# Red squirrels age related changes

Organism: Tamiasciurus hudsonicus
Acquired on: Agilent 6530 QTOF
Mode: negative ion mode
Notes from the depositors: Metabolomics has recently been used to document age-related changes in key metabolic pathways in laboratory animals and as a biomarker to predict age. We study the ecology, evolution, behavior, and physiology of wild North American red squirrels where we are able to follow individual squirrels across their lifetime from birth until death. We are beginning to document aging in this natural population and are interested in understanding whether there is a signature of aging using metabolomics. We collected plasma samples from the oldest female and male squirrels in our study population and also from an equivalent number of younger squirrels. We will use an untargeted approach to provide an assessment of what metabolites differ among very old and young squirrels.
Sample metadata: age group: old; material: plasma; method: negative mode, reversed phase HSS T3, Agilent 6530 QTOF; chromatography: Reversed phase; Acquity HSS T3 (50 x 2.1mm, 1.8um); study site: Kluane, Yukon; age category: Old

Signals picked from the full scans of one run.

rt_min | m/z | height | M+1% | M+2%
17.42 | 497.276 | 1.7e3 | 42 | -
17.42 | 676.335 | 2.5e3 | 38 | -
17.43 | 344.655 | 1.9e3 | 71 | -
17.44 | 515.221 | 2.7e3 | 35 | -
17.44 | 335.219 | 1.6e3 | 25 | -
17.45 | 298.184 | 3.1e3 | - | -
17.47 | 309.171 | 9.2e3 | 21 | -
17.48 | 247.085 | 2.3e3 | - | -
17.49 | 255.121 | 6.2e3 | 16 | -
17.51 | 245.091 | 3.0e3 | - | -
17.56 | 333.207 | 3.6e3 | 37 | -
17.57 | 329.154 | 2.1e3 | - | -
17.57 | 361.164 | 2.0e3 | 20 | -
17.60 | 470.230 | 2.5e3 | - | -
17.61 | 388.271 | 1.9e3 | 30 | -
17.62 | 469.227 | 9.7e3 | - | -
17.63 | 355.211 | 1.9e3 | - | -
17.65 | 269.839 | 1.7e3 | - | -
17.66 | 264.983 | 2.4e3 | - | -
17.66 | 266.979 | 1.8e3 | - | -
17.66 | 217.865 | 1.7e3 | - | -
17.67 | 541.337 | 2.0e3 | - | -
17.69 | 417.213 | 1.4e3 | - | -
17.70 | 242.944 | 1.7e3 | - | -
17.70 | 259.190 | 1.4e3 | - | -
17.71 | 511.256 | 3.9e3 | - | -
17.72 | 497.276 | 1.4e3 | - | -
17.73 | 692.158 | 1.9e3 | - | -
17.74 | 242.948 | 1.5e3 | - | -
17.77 | 164.927 | 2.1e3 | - | -
17.78 | 325.202 | 4.2e3 | 25 | -
17.78 | 309.171 | 3.6e3 | - | -
17.80 | 201.149 | 3.5e3 | 16 | -
17.81 | 495.259 | 1.6e3 | - | -
17.82 | 331.192 | 2.9e3 | 31 | -
17.82 | 514.284 | 5.8e3 | 40 | -
17.82 | 293.176 | 4.3e3 | 29 | -
17.83 | 351.218 | 3.4e3 | - | -
17.84 | 525.271 | 2.9e3 | 35 | 21
17.84 | 243.159 | 1.5e3 | - | -
17.86 | 491.299 | 1.8e3 | - | -
17.86 | 271.835 | 1.6e3 | - | -
17.87 | 333.207 | 5.5e3 | 23 | -
17.89 | 329.233 | 2.9e3 | - | -
17.89 | 653.354 | 1.6e3 | 41 | -
17.90 | 201.889 | 1.5e3 | - | -
17.92 | 134.891 | 1.8e3 | - | -
17.93 | 594.305 | 3.9e3 | 29 | -
17.93 | 248.961 | 1.4e3 | - | -
17.94 | 242.947 | 1.9e3 | - | -
17.94 | 511.258 | 1.6e3 | - | -
17.97 | 403.248 | 2.0e3 | - | -
17.97 | 342.211 | 1.6e3 | - | -
17.98 | 627.375 | 6.7e3 | 37 | 10
17.99 | 349.204 | 1.9e3 | 31 | -
18.01 | 551.323 | 8.7e3 | 32 | -
18.02 | 512.269 | 2.1e3 | - | -
18.02 | 527.287 | 4.8e3 | 35 | 11
18.03 | 531.309 | 3.2e3 | 35 | 41
18.06 | 498.289 | 6.9e3 | 28 | 12
18.08 | 594.305 | 3.5e3 | 36 | -
18.09 | 673.308 | 4.8e3 | 36 | 12
18.11 | 215.165 | 1.9e3 | - | -
18.12 | 525.343 | 2.0e3 | - | -
18.12 | 243.160 | 4.9e3 | 18 | -
18.13 | 496.274 | 6.6e3 | 44 | -
18.13 | 327.217 | 4.9e3 | - | -
18.14 | 259.192 | 2.1e3 | - | -
18.15 | 221.842 | 1.4e3 | - | -
18.16 | 257.176 | 2.9e3 | 16 | -
18.16 | 596.320 | 2.0e3 | 45 | -
18.16 | 229.180 | 1.9e3 | - | -
18.18 | 329.233 | 3.2e3 | 23 | -
18.19 | 309.174 | 1.7e3 | - | -
18.19 | 248.961 | 1.5e3 | - | -
18.21 | 201.149 | 2.3e3 | - | -
18.21 | 419.227 | 1.4e3 | 41 | -
18.23 | 530.280 | 2.9e3 | 48 | -
18.25 | 331.192 | 5.9e3 | 25 | -
18.26 | 242.947 | 1.6e3 | - | -
18.27 | 289.123 | 1.5e3 | - | -
18.28 | 134.864 | 1.7e3 | - | -
18.29 | 339.103 | 2.0e3 | 27 | -
18.30 | 692.141 | 6.8e3 | 43 | 16
18.30 | 255.160 | 2.6e3 | - | -
18.31 | 419.231 | 1.9e3 | - | -
18.31 | 229.180 | 1.8e3 | - | -
18.31 | 331.246 | 1.6e3 | - | -
18.32 | 285.126 | 6.0e3 | 20 | -
18.33 | 333.207 | 4.2e3 | 23 | -
18.33 | 405.249 | 2.4e3 | - | -
18.34 | 690.317 | 9.8e3 | 42 | 19
18.34 | 381.229 | 9.6e3 | 25 | -
18.34 | 471.241 | 3.1e3 | - | -
18.35 | 375.185 | 5.2e3 | - | -
18.35 | 327.217 | 3.4e3 | 17 | -
18.35 | 403.210 | 2.3e3 | 28 | -
18.36 | 637.358 | 2.2e3 | 36 | -
18.37 | 311.222 | 7.4e3 | 23 | -
18.37 | 541.337 | 5.3e3 | 35 | -
18.37 | 651.340 | 1.4e3 | 51 | -
18.38 | 531.306 | 2.4e3 | 32 | 39
18.38 | 329.231 | 2.0e3 | 28 | -
18.38 | 692.320 | 1.5e3 | - | -
18.38 | 712.299 | 1.4e3 | - | -
18.39 | 671.292 | 3.0e3 | 45 | -
18.39 | 325.202 | 1.9e3 | 22 | -
18.43 | 750.138 | 1.8e3 | 46 | -
18.43 | 641.354 | 1.5e3 | 45 | -
18.43 | 682.152 | 5.0e3 | 45 | 13
18.43 | 632.176 | 4.5e3 | 46 | -
18.44 | 650.140 | 7.0e3 | 45 | 38
18.44 | 153.869 | 1.5e3 | - | -
18.45 | 658.173 | 2.9e3 | 48 | -
18.46 | 651.258 | 1.4e3 | - | -
18.47 | 634.197 | 1.5e3 | - | -
18.49 | 164.836 | 4.8e3 | - | -
18.49 | 659.195 | 1.6e3 | - | -
18.50 | 221.845 | 2.1e3 | - | -
18.50 | 477.249 | 1.6e3 | 51 | -
18.51 | 614.210 | 4.5e3 | 41 | -
18.52 | 639.151 | 7.7e3 | 55 | 77
18.52 | 627.375 | 5.2e3 | 38 | 12
18.53 | 201.802 | 2.8e3 | - | -
18.53 | 517.489 | 2.8e3 | - | -
18.53 | 640.220 | 1.8e3 | - | -
18.53 | 517.569 | 1.4e3 | - | -
18.54 | 205.840 | 7.8e3 | - | -
18.54 | 259.816 | 3.9e3 | - | -
18.54 | 645.238 | 2.7e3 | - | -
18.54 | 271.835 | 2.5e3 | - | -
18.54 | 491.223 | 1.8e3 | 35 | -
18.54 | 519.287 | 1.6e3 | - | -
18.55 | 207.837 | 6.7e3 | - | -
18.56 | 333.206 | 4.8e3 | - | -
18.56 | 219.847 | 2.9e3 | - | -
18.56 | 209.834 | 2.4e3 | - | -
18.56 | 319.963 | 2.2e3 | - | -
18.57 | 269.839 | 2.7e3 | - | -
18.57 | 221.843 | 2.0e3 | - | -
18.57 | 247.082 | 1.9e3 | - | -
18.57 | 125.873 | 1.6e3 | - | -
18.58 | 644.242 | 5.0e3 | - | -
18.58 | 584.274 | 4.9e3 | 29 | -
18.58 | 300.200 | 2.7e3 | 29 | -
18.59 | 650.258 | 5.7e3 | 33 | -
18.59 | 459.202 | 2.4e3 | 24 | -
18.60 | 574.242 | 3.8e3 | - | -
18.60 | 203.886 | 1.5e3 | - | -
18.61 | 435.204 | 1.8e3 | - | -
18.61 | 229.181 | 1.6e3 | - | -
18.62 | 267.114 | 3.1e3 | 23 | -
18.62 | 573.247 | 3.0e3 | - | -
18.62 | 217.865 | 2.0e3 | - | -
18.63 | 640.230 | 2.3e3 | - | -
18.63 | 544.295 | 3.2e3 | - | -
18.63 | 201.889 | 2.2e3 | - | -
18.64 | 572.244 | 9.1e3 | - | -
18.64 | 469.226 | 2.2e3 | 34 | -
18.64 | 265.852 | 2.0e3 | - | -
18.64 | 637.357 | 1.5e3 | 41 | -
18.65 | 712.238 | 1.6e3 | - | -
18.66 | 627.374 | 3.1e3 | 38 | 13
18.66 | 178.977 | 1.9e3 | - | -
18.66 | 513.271 | 1.8e3 | - | -
18.67 | 317.212 | 1.7e3 | 30 | -
18.68 | 311.223 | 3.4e3 | - | -
18.68 | 239.165 | 1.6e3 | - | -
18.68 | 651.333 | 1.5e3 | 45 | -
18.68 | 215.165 | 7.9e3 | 15 | -
18.69 | 215.869 | 2.5e3 | - | -
18.70 | 313.238 | 5.1e3 | 16 | -
18.71 | 496.239 | 1.6e3 | - | -
18.72 | 279.867 | 1.5e3 | - | -
18.73 | 287.612 | 1.4e3 | - | -
18.75 | 233.861 | 2.1e3 | - | -
18.76 | 321.077 | 8.3e3 | 19 | -
18.77 | 541.339 | 5.0e3 | 31 | -
18.77 | 695.291 | 3.0e3 | 44 | -
18.77 | 469.268 | 2.0e3 | - | -
18.77 | 531.304 | 1.9e3 | 36 | 41
18.78 | 333.193 | 7.4e3 | 24 | -
18.78 | 468.275 | 5.7e3 | - | -
18.78 | 504.252 | 3.4e3 | 35 | 45
18.78 | 345.188 | 1.8e3 | - | -
18.78 | 289.122 | 1.8e3 | 40 | -
18.78 | 683.401 | 1.5e3 | 51 | 19
18.80 | 279.867 | 1.7e3 | - | -
18.82 | 498.284 | 3.0e3 | 43 | 13
18.82 | 221.946 | 2.4e3 | - | -
18.83 | 349.204 | 1.6e3 | - | -
18.83 | 389.165 | 1.6e3 | - | -
18.83 | 497.275 | 5.5e3 | - | -
18.83 | 389.170 | 1.4e3 | - | -
18.84 | 190.928 | 1.8e3 | - | -
18.85 | 493.317 | 2.2e3 | - | -
18.87 | 475.285 | 7.1e3 | 27 | 12
18.87 | 327.218 | 4.9e3 | 23 | -
18.87 | 351.216 | 2.6e3 | 28 | -
18.88 | 343.248 | 3.5e3 | 24 | -
18.88 | 333.207 | 4.9e3 | 25 | -
18.90 | 627.375 | 6.5e3 | 38 | 9
18.91 | 379.216 | 2.0e3 | - | -
18.93 | 311.222 | 3.5e3 | - | -
18.93 | 379.211 | 1.5e3 | 35 | -
18.97 | 213.149 | 1.5e3 | - | -
18.98 | 331.248 | 3.1e3 | 22 | -
18.99 | 578.355 | 3.8e3 | - | -
18.99 | 241.180 | 1.9e3 | - | -
19.01 | 102.956 | 2.1e3 | - | -
19.02 | 266.103 | 2.3e3 | - | -
19.02 | 579.357 | 1.5e3 | - | -
19.03 | 475.285 | 6.5e3 | 28 | 10
19.07 | 639.369 | 3.0e3 | 39 | -
19.08 | 531.309 | 9.0e3 | 31 | 37
19.08 | 134.864 | 1.7e3 | - | -
19.08 | 599.154 | 1.6e3 | 50 | -
19.08 | 627.286 | 1.5e3 | 48 | -
19.08 | 242.946 | 1.9e3 | - | -
19.11 | 371.207 | 2.7e3 | - | -
19.11 | 173.926 | 1.4e3 | - | -
19.12 | 333.206 | 3.8e3 | - | -
19.12 | 229.181 | 2.8e3 | - | -
19.13 | 399.203 | 1.7e3 | - | -
19.13 | 174.955 | 7.0e3 | 5 | -
19.16 | 433.244 | 2.6e3 | 26 | -
19.17 | 163.897 | 2.6e3 | - | -
19.20 | 452.302 | 8.7e3 | 28 | 8
19.21 | 625.359 | 4.7e3 | 40 | 13
19.21 | 442.273 | 2.0e3 | - | -
19.22 | 387.286 | 2.6e3 | 19 | -
19.22 | 134.888 | 2.3e3 | - | -
19.22 | 265.851 | 1.6e3 | - | -
19.23 | 333.207 | 3.4e3 | 27 | -
19.25 | 247.083 | 1.8e3 | - | -
19.28 | 329.233 | 1.0e4 | 20 | -
19.28 | 371.207 | 8.6e3 | 25 | -
19.29 | 239.068 | 2.6e3 | - | -
19.33 | 315.197 | 3.3e3 | 27 | -
19.34 | 313.238 | 4.6e3 | - | -
19.34 | 331.248 | 2.5e3 | 26 | -
19.36 | 257.175 | 1.0e4 | 16 | -
19.36 | 445.245 | 2.0e3 | 31 | -
19.36 | 279.156 | 1.5e3 | - | -
19.38 | 215.165 | 2.2e3 | - | -
19.40 | 484.288 | 1.6e3 | - | -
19.40 | 452.280 | 1.6e3 | 30 | 39
19.40 | 474.256 | 1.4e3 | - | -
19.43 | 465.322 | 2.2e3 | 35 | -
19.43 | 229.181 | 2.0e3 | - | -
19.43 | 241.181 | 3.4e3 | 16 | -
19.43 | 399.201 | 2.6e3 | - | -
19.43 | 437.217 | 2.4e3 | - | -
19.44 | 217.865 | 1.5e3 | - | -
19.45 | 621.329 | 2.3e3 | - | -
19.47 | 383.185 | 3.2e3 | 41 | -
19.47 | 551.319 | 1.4e3 | - | -
19.47 | 219.848 | 1.4e3 | - | -
19.48 | 287.612 | 1.6e3 | - | -
19.49 | 333.207 | 9.8e3 | 24 | -
19.49 | 401.200 | 3.0e3 | 26 | -
19.49 | 463.211 | 1.7e3 | - | -
19.49 | 523.328 | 1.5e3 | - | -
19.50 | 140.986 | 2.3e3 | - | -
19.54 | 627.375 | 3.2e3 | - | -
19.55 | 139.112 | 2.3e3 | - | -
19.56 | 625.359 | 3.7e3 | 44 | -
19.57 | 498.290 | 3.0e3 | 34 | -
19.57 | 211.134 | 2.5e3 | - | -
19.58 | 556.326 | 3.8e3 | 32 | -
19.58 | 349.228 | 1.4e3 | - | -
19.58 | 403.211 | 2.7e3 | 28 | -
19.58 | 497.343 | 2.3e3 | - | -
19.59 | 297.207 | 1.7e3 | - | -
19.61 | 216.167 | 2.3e3 | - | -
19.62 | 242.945 | 1.8e3 | - | -
19.62 | 283.153 | 1.8e3 | - | -
19.63 | 301.201 | 4.0e3 | - | -
19.63 | 248.961 | 1.7e3 | - | -
19.63 | 315.251 | 1.4e3 | - | -
19.65 | 309.207 | 3.1e3 | 15 | -
19.65 | 580.325 | 2.5e3 | 39 | -
19.67 | 496.274 | 3.6e3 | 45 | -
19.67 | 578.311 | 2.8e3 | 38 | -
19.68 | 571.329 | 3.2e3 | 35 | 18
19.68 | 281.173 | 1.5e3 | 20 | -
19.68 | 241.181 | 2.3e3 | 17 | -
19.68 | 995.659 | 2.2e3 | 57 | 61
19.69 | 611.376 | 2.1e3 | 41 | -
19.69 | 329.235 | 1.5e3 | - | -
19.71 | 287.223 | 1.8e3 | - | -
19.71 | 242.950 | 1.7e3 | - | -
19.73 | 385.205 | 1.6e3 | - | -
19.74 | 317.214 | 4.5e3 | - | -
19.74 | 626.311 | 1.5e3 | - | -
19.75 | 604.328 | 6.9e3 | 38 | -
19.75 | 359.209 | 1.7e3 | - | -
19.75 | 627.371 | 1.5e3 | 51 | -
19.78 | 384.219 | 2.1e3 | - | -
19.78 | 244.198 | 1.5e3 | - | -
19.78 | 243.196 | 8.6e3 | 17 | -
19.78 | 375.203 | 6.0e3 | 19 | -
19.78 | 523.327 | 4.1e3 | 32 | -
19.78 | 136.893 | 1.5e3 | - | -
19.79 | 513.296 | 1.7e3 | - | -
19.79 | 315.202 | 1.5e3 | - | -
19.80 | 175.021 | 1.6e3 | - | -
19.81 | 479.190 | 1.9e3 | 26 | -
19.81 | 667.406 | 1.7e3 | 50 | -
19.84 | 497.277 | 5.0e3 | 33 | 10
19.84 | 233.154 | 5.0e3 | 21 | -
19.85 | 307.155 | 2.0e3 | - | -
19.86 | 351.088 | 5.6e3 | 30 | -
19.87 | 417.321 | 3.1e3 | 35 | -
19.87 | 578.311 | 2.3e3 | 33 | -
19.88 | 313.238 | 5.1e3 | - | -
19.88 | 417.323 | 2.8e3 | 39 | -
19.88 | 180.973 | 2.6e3 | - | -
19.88 | 604.327 | 8.1e3 | 37 | 12
19.88 | 626.310 | 1.5e3 | - | -
19.90 | 242.948 | 1.8e3 | - | -
19.91 | 201.889 | 1.6e3 | - | -
19.93 | 483.244 | 3.3e3 | - | -
19.95 | 267.196 | 6.9e3 | 18 | -
19.96 | 183.139 | 3.2e3 | - | -
19.96 | 251.130 | 1.9e3 | - | -
19.97 | 277.179 | 9.0e3 | - | -
19.97 | 621.363 | 4.7e3 | 46 | 16
19.97 | 359.207 | 2.7e3 | 31 | -
19.97 | 263.132 | 1.8e3 | - | -
19.97 | 302.038 | 1.5e3 | - | -
19.98 | 345.173 | 2.0e3 | - | -
19.98 | 681.385 | 1.9e3 | 44 | 17
19.98 | 580.325 | 4.0e3 | 33 | 11
19.98 | 418.263 | 1.6e3 | - | -
19.98 | 134.864 | 1.4e3 | - | -
19.99 | 278.181 | 1.7e3 | - | -
20.00 | 663.483 | 2.1e3 | 43 | -
20.01 | 327.218 | 2.0e3 | - | -
20.02 | 347.207 | 8.4e3 | 18 | -
20.02 | 604.203 | 4.9e3 | 33 | 67
20.03 | 651.484 | 3.8e3 | 45 | -
20.03 | 287.220 | 1.5e3 | - | -
20.03 | 614.238 | 1.4e3 | 53 | 44
20.03 | 542.332 | 2.6e3 | 46 | -
20.03 | 640.181 | 2.5e3 | 42 | 92
20.03 | 611.291 | 2.1e3 | - | -
20.03 | 287.222 | 1.4e3 | - | -
20.03 | 721.527 | 1.4e3 | 47 | -
20.04 | 605.209 | 1.6e3 | - | -
20.04 | 611.375 | 1.4e3 | - | -
20.05 | 413.219 | 3.6e3 | 23 | -
20.06 | 241.180 | 2.8e3 | 18 | -
20.06 | 110.976 | 2.0e3 | - | -
20.06 | 242.945 | 1.8e3 | - | -
20.07 | 571.331 | 8.6e3 | 34 | 13
20.09 | 119.908 | 2.2e3 | - | -
20.11 | 641.353 | 1.8e3 | 46 | -
20.11 | 280.622 | 1.5e3 | - | -
20.13 | 310.210 | 2.9e3 | - | -
20.15 | 607.348 | 2.4e3 | - | -
20.15 | 255.823 | 2.3e3 | - | -
20.15 | 345.182 | 1.6e3 | 31 | -
20.15 | 430.317 | 1.6e3 | 23 | -
20.15 | 269.840 | 1.5e3 | - | -
20.16 | 201.889 | 1.9e3 | - | -
20.16 | 557.254 | 1.7e3 | - | -
20.16 | 624.238 | 1.5e3 | 45 | 56
20.17 | 160.841 | 2.9e3 | - | -
20.17 | 219.848 | 1.7e3 | - | -
20.18 | 634.265 | 3.1e3 | 39 | -
20.18 | 178.976 | 1.5e3 | - | -
20.18 | 265.853 | 1.4e3 | - | -
20.18 | 556.249 | 5.2e3 | - | -
20.18 | 215.869 | 2.0e3 | - | -
20.18 | 413.227 | 2.0e3 | - | -
20.18 | 173.927 | 1.6e3 | - | -
20.19 | 257.819 | 2.1e3 | - | -
20.19 | 628.245 | 1.9e3 | - | -
20.20 | 257.176 | 7.2e3 | - | -
20.20 | 558.246 | 2.2e3 | 32 | -
20.20 | 495.262 | 1.8e3 | - | -
20.20 | 325.166 | 1.5e3 | - | -
20.22 | 627.375 | 3.1e3 | 41 | -
20.23 | 277.145 | 9.4e3 | 22 | -
20.23 | 391.285 | 8.0e3 | 30 | 6
20.23 | 345.178 | 1.9e3 | - | -
20.23 | 335.222 | 4.6e3 | 21 | -
20.23 | 495.322 | 1.7e3 | - | -
20.23 | 287.613 | 1.4e3 | 47 | -
20.24 | 347.199 | 3.2e3 | 24 | -
20.24 | 436.089 | 1.7e3 | - | -
20.25 | 379.211 | 2.6e3 | 22 | -
20.28 | 471.260 | 1.0e4 | 30 | 6
20.28 | 279.867 | 1.5e3 | - | -
20.30 | 243.195 | 1.8e3 | 22 | -
20.31 | 269.839 | 1.5e3 | - | -
20.32 | 267.196 | 2.9e3 | 22 | -
20.33 | 289.122 | 2.1e3 | - | -
20.33 | 667.403 | 1.8e3 | 40 | -
